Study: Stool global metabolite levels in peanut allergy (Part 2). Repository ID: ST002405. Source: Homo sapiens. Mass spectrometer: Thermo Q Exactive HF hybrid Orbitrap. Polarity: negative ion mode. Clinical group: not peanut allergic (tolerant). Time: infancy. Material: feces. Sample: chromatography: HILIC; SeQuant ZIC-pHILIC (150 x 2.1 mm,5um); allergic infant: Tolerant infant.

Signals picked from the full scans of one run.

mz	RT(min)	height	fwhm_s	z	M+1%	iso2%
154.0617	9.25	5.1e4	17	-	-	-
299.0986	9.25	4.8e4	11	-	-	-
251.0772	9.25	4.6e4	51	-	-	-
352.1360	9.25	4.2e4	14	-	-	-
219.0508	9.27	1.4e5	15	-	-	-
222.0439	9.27	9.4e4	15	-	-	-
245.0777	9.27	8.8e4	15	-	-	-
307.0852	9.27	8.4e4	14	1	22	-
201.0876	9.27	7.5e4	18	-	-	-
215.0921	9.27	6.8e4	24	-	-	-
111.0191	9.27	5.7e4	7	-	-	-
129.0547	9.27	5.1e4	10	-	-	-
212.0229	9.27	5.1e4	14	-	-	-
680.2460	9.27	5.0e4	32	2	58	-
103.9979	9.27	4.2e4	14	-	-	-
295.0795	9.30	2.0e5	15	-	-	-
391.1656	9.30	1.2e5	15	1	21	-
261.0727	9.30	5.8e4	34	-	-	-
185.1288	9.30	4.1e4	51	-	-	-
373.1864	9.32	1.0e5	14	-	-	-
300.3500	9.32	8.8e4	13	-	-	-
159.0657	9.32	6.9e4	17	-	-	-
241.1080	9.32	5.3e4	13	-	-	-
143.0342	9.32	4.8e4	25	-	-	-
91.0390	9.32	4.4e4	17	-	-	-
186.0893	9.35	7.1e4	14	2	25	-
329.2080	9.35	4.4e4	14	-	-	-
165.0188	9.35	4.2e4	27	-	-	-
139.0871	9.35	4.0e4	13	-	-	-
111.0191	9.37	6.7e4	6	-	-	-
129.0605	9.37	4.9e4	24	-	-	-
304.1038	9.40	3.6e5	33	-	-	-
378.1040	9.40	1.8e5	16	1	14	-
123.7232	9.40	7.2e4	13	-	-	-
176.0559	9.40	5.0e4	19	-	-	-
216.0986	9.42	2.6e5	17	1	7	-
180.0771	9.42	1.5e5	23	-	-	-
201.1240	9.42	1.0e5	16	-	-	-
87.0077	9.42	6.7e4	23	-	-	-
395.1303	9.42	5.4e4	15	-	-	-
